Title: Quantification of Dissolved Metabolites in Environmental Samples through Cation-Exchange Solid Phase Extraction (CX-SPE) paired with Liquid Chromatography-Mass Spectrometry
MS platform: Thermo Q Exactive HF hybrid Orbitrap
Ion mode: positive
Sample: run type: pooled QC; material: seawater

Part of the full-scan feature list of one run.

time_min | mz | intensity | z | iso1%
2.50 | 113.060 | 2.2e4 | - | -
2.50 | 202.108 | 1.9e4 | - | -
2.50 | 164.107 | 1.8e4 | - | -
2.52 | 292.036 | 8.7e4 | - | -
2.52 | 422.203 | 2.0e4 | - | -
2.52 | 300.203 | 1.6e4 | - | -
2.54 | 91.051 | 3.2e4 | - | -
2.54 | 88.051 | 2.5e4 | - | -
2.55 | 141.102 | 1.8e4 | - | -
2.57 | 173.079 | 7.3e4 | - | -
2.57 | 178.058 | 2.5e4 | - | -
2.57 | 103.095 | 2.3e4 | - | -
2.58 | 89.072 | 1.3e5 | - | -
2.58 | 253.192 | 5.6e4 | - | -
2.58 | 324.077 | 3.9e4 | - | -
2.58 | 344.229 | 2.3e4 | - | -
2.58 | 132.056 | 2.1e4 | - | -
2.58 | 379.172 | 1.9e4 | - | -
2.58 | 616.265 | 1.6e4 | - | -
2.60 | 151.033 | 2.0e4 | - | -
2.62 | 212.033 | 1.3e5 | - | -
2.62 | 203.184 | 4.6e4 | - | -
2.62 | 80.949 | 4.2e4 | - | -
2.62 | 68.050 | 3.7e4 | - | -
2.62 | 106.066 | 2.4e4 | - | -
2.62 | 244.118 | 2.2e4 | - | -
2.62 | 340.123 | 2.1e4 | - | -
2.63 | 130.065 | 1.7e4 | - | -
2.63 | 370.187 | 1.6e4 | - | -
2.65 | 88.022 | 2.0e4 | - | -
2.65 | 148.112 | 1.9e4 | - | -
2.66 | 214.050 | 3.4e4 | - | -
2.66 | 137.082 | 1.9e4 | - | -
2.68 | 141.037 | 2.1e4 | - | -
2.68 | 267.134 | 2.0e4 | - | -
2.68 | 371.229 | 1.9e4 | - | -
2.68 | 89.060 | 1.9e4 | - | -
2.68 | 252.025 | 1.7e4 | - | -
2.69 | 236.082 | 3.6e4 | - | -
2.69 | 153.066 | 2.1e4 | - | -
2.69 | 126.111 | 1.8e4 | - | -
2.71 | 286.118 | 1.9e4 | - | -
2.71 | 212.165 | 1.8e4 | - | -
2.72 | 294.033 | 4.1e4 | - | -
2.72 | 156.139 | 1.7e4 | - | -
2.74 | 243.135 | 1.8e4 | - | -
2.74 | 154.123 | 1.7e4 | - | -
2.76 | 371.093 | 2.9e4 | - | -
2.76 | 78.956 | 2.4e4 | - | -
2.76 | 337.184 | 2.0e4 | - | -
2.77 | 141.114 | 2.6e4 | - | -
2.77 | 355.103 | 2.4e4 | - | -
2.77 | 288.144 | 2.2e4 | - | -
2.79 | 313.997 | 3.6e4 | - | -
2.79 | 708.512 | 2.9e4 | - | -
2.79 | 358.163 | 2.9e4 | - | -
2.79 | 398.126 | 2.5e4 | - | -
2.79 | 340.123 | 2.5e4 | - | -
2.79 | 167.045 | 2.3e4 | - | -
2.79 | 406.057 | 2.0e4 | - | -
2.79 | 301.203 | 1.9e4 | - | -
2.80 | 294.952 | 2.6e4 | - | -
2.80 | 229.199 | 2.3e4 | - | -
2.82 | 289.249 | 2.2e4 | - | -
2.83 | 144.928 | 3.3e4 | - | -
2.83 | 261.160 | 2.3e4 | - | -
2.83 | 148.059 | 1.7e4 | - | -
2.85 | 211.108 | 2.0e4 | - | -
2.88 | 232.062 | 5.6e4 | - | -
2.88 | 119.061 | 2.6e4 | - | -
2.88 | 410.184 | 2.2e4 | - | -
2.88 | 297.160 | 2.1e4 | - | -
2.88 | 308.197 | 1.7e4 | - | -
2.90 | 105.954 | 5.3e4 | - | -
2.90 | 198.149 | 3.3e4 | - | -
2.90 | 544.960 | 3.3e4 | - | -
2.90 | 286.918 | 3.0e4 | - | -
2.90 | 120.983 | 2.5e4 | - | -
2.91 | 372.961 | 1.1e5 | - | -
2.91 | 343.871 | 8.1e4 | - | -
2.91 | 191.018 | 7.6e4 | - | -
2.91 | 277.953 | 7.4e4 | - | -
2.91 | 464.993 | 6.8e4 | - | -
2.91 | 221.898 | 5.5e4 | - | -
2.91 | 519.947 | 5.4e4 | - | -
2.91 | 315.044 | 4.8e4 | - | -
2.91 | 211.913 | 3.5e4 | - | -
2.91 | 279.159 | 2.6e4 | - | -
2.91 | 459.896 | 2.6e4 | - | -
2.91 | 132.056 | 2.5e4 | - | -
2.91 | 227.595 | 2.2e4 | - | -
2.91 | 185.129 | 2.1e4 | - | -
2.93 | 151.012 | 1.3e5 | - | -
2.93 | 103.956 | 1.2e5 | - | -
2.93 | 398.994 | 1.0e5 | - | -
2.93 | 357.968 | 9.0e4 | - | -
2.93 | 442.869 | 8.5e4 | - | -
2.93 | 237.947 | 8.5e4 | - | -
2.93 | 384.979 | 8.2e4 | - | -
2.93 | 279.951 | 7.2e4 | - | -
2.93 | 443.032 | 6.8e4 | - | -
2.93 | 517.949 | 6.5e4 | - | -
2.93 | 608.121 | 5.7e4 | - | -
2.93 | 219.899 | 5.6e4 | - | -
2.93 | 418.019 | 5.5e4 | - | -
2.93 | 466.991 | 5.5e4 | - | -
2.93 | 192.888 | 5.4e4 | - | -
2.93 | 305.943 | 4.3e4 | - | -
2.93 | 121.966 | 4.3e4 | - | -
2.93 | 504.919 | 4.2e4 | - | -
2.93 | 206.046 | 3.6e4 | - | -
2.93 | 271.964 | 3.6e4 | - | -
2.93 | 288.916 | 3.5e4 | - | -
2.93 | 359.966 | 3.5e4 | - | -
2.93 | 145.979 | 3.2e4 | - | -
2.93 | 155.087 | 3.1e4 | - | -
2.93 | 294.979 | 2.7e4 | - | -
2.93 | 303.945 | 2.5e4 | - | -
2.93 | 286.202 | 2.4e4 | - | -
2.93 | 540.536 | 2.3e4 | - | -
2.93 | 663.454 | 2.3e4 | - | -
2.94 | 416.021 | 1.0e5 | - | -
2.94 | 341.104 | 9.7e4 | - | -
2.94 | 444.867 | 8.4e4 | - | -
2.94 | 239.945 | 6.7e4 | - | -
2.94 | 586.139 | 6.0e4 | - | -
2.94 | 678.997 | 6.0e4 | - | -
2.94 | 152.949 | 5.6e4 | - | -
2.94 | 194.887 | 4.9e4 | - | -
2.94 | 339.921 | 3.6e4 | - | -
2.94 | 130.967 | 3.5e4 | - | -
2.94 | 620.944 | 3.3e4 | - | -
2.94 | 546.958 | 3.1e4 | - | -
2.94 | 403.235 | 2.9e4 | - | -
2.94 | 456.885 | 2.8e4 | - | -
2.94 | 240.123 | 2.8e4 | - | -
2.94 | 61.062 | 2.7e4 | - | -
2.94 | 444.052 | 2.6e4 | - | -
2.94 | 93.035 | 2.3e4 | - | -
2.94 | 215.035 | 2.2e4 | - | -
2.94 | 358.899 | 2.1e4 | - | -
2.96 | 168.096 | 7.9e4 | - | -
2.96 | 400.993 | 4.8e4 | - | -
2.96 | 288.207 | 3.7e4 | - | -
2.96 | 386.977 | 3.4e4 | - | -
2.96 | 316.176 | 3.1e4 | - | -
2.96 | 445.030 | 3.0e4 | - | -
2.96 | 771.075 | 3.0e4 | - | -
2.96 | 167.155 | 2.9e4 | - | -
2.96 | 358.234 | 2.9e4 | - | -
2.96 | 427.025 | 2.8e4 | - | -
2.96 | 183.113 | 2.6e4 | - | -
2.96 | 157.134 | 2.5e4 | - | -
2.96 | 226.108 | 2.4e4 | - | -
2.96 | 680.995 | 2.3e4 | - | -
2.96 | 421.234 | 2.3e4 | - | -
2.96 | 118.069 | 1.9e4 | - | -
2.97 | 180.989 | 1.2e5 | - | -
2.97 | 232.096 | 1.1e5 | - | -
2.97 | 397.033 | 1.1e5 | - | -
2.97 | 532.440 | 6.1e4 | - | -
2.97 | 207.927 | 3.9e4 | - | -
2.97 | 208.170 | 2.7e4 | - | -
2.97 | 520.355 | 2.7e4 | - | -
2.97 | 680.481 | 2.6e4 | - | -
2.97 | 186.113 | 2.4e4 | - | -
2.97 | 403.026 | 2.3e4 | - | -
2.97 | 202.108 | 2.2e4 | - | -
2.99 | 245.091 | 1.1e5 | - | -
2.99 | 284.197 | 5.9e4 | - | -
2.99 | 381.239 | 5.0e4 | - | -
2.99 | 226.971 | 4.4e4 | - | -
2.99 | 334.034 | 4.0e4 | - | -
2.99 | 73.066 | 2.8e4 | - | -
2.99 | 591.403 | 2.3e4 | - | -
3.01 | 102.067 | 2.2e4 | - | -
3.02 | 339.265 | 3.7e4 | - | -
3.04 | 241.133 | 6.6e4 | - | -
3.04 | 127.051 | 4.1e4 | - | -
3.04 | 272.103 | 3.3e4 | - | -
3.04 | 398.265 | 2.6e4 | - | -
3.04 | 354.940 | 2.6e4 | - | -
3.04 | 252.123 | 2.2e4 | - | -
3.04 | 67.030 | 2.1e4 | - | -
3.05 | 138.128 | 6.0e4 | - | -
3.05 | 254.160 | 4.1e4 | - | -
3.05 | 708.512 | 2.9e4 | - | -
3.05 | 299.161 | 2.6e4 | - | -
3.07 | 185.129 | 2.2e4 | - | -
3.10 | 209.102 | 4.1e4 | - | -
3.10 | 297.160 | 2.6e4 | - | -
3.10 | 209.129 | 2.0e4 | - | -
3.10 | 212.165 | 2.0e4 | - | -
3.12 | 157.170 | 6.2e4 | - | -
3.12 | 449.338 | 4.5e4 | - | -
3.12 | 436.343 | 3.5e4 | - | -
3.12 | 175.098 | 2.4e4 | - | -
3.12 | 117.066 | 2.2e4 | - | -
3.12 | 197.129 | 2.0e4 | - | -
3.13 | 240.179 | 9.1e4 | - | -
